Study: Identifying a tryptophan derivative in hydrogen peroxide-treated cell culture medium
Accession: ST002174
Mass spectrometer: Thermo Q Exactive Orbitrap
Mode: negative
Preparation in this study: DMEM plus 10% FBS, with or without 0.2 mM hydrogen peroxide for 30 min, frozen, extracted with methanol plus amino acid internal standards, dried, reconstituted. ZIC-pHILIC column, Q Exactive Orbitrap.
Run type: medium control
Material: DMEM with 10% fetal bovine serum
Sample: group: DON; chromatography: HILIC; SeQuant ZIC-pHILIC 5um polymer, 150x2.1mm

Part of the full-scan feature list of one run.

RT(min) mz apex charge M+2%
6.82 362.154 3.6e4 - -
6.82 409.138 3.6e4 - -
6.82 238.040 2.9e4 - -
6.82 143.035 2.8e4 - -
6.82 280.036 2.6e4 - -
6.82 176.102 2.6e4 - -
6.85 156.074 9.1e4 - -
6.85 106.060 6.1e4 - -
6.85 145.991 4.0e4 - -
6.87 165.068 6.7e4 - -
6.89 186.017 7.0e4 - -
6.89 361.160 5.0e4 - -
6.89 260.060 2.9e4 - -
6.89 466.106 2.8e4 - -
6.91 338.037 2.4e5 1 -
6.91 96.976 1.9e5 - -
6.91 360.072 5.4e4 - -
6.91 174.141 3.5e4 - -
6.93 338.001 1.2e5 - -
6.93 203.103 5.1e4 - -
6.93 88.977 2.7e4 - -
6.93 416.015 2.6e4 - -
6.95 89.039 1.9e5 - -
6.95 89.008 1.6e5 - -
6.95 160.061 1.2e5 - -
6.95 348.064 9.3e4 - -
6.97 106.020 7.6e4 - -
6.97 89.069 3.3e4 - -
6.99 89.008 2.2e5 - -
7.01 186.045 4.4e4 - -
7.03 139.006 2.7e4 - -
7.06 133.051 2.2e5 - -
7.06 157.051 1.5e5 - -
7.06 161.046 3.8e4 - -
7.06 184.062 3.7e4 - -
7.06 276.932 3.3e4 - -
7.06 292.892 2.7e4 - -
7.08 96.976 2.0e5 - -
7.08 173.957 1.6e5 1 -
7.08 288.986 1.1e5 - -
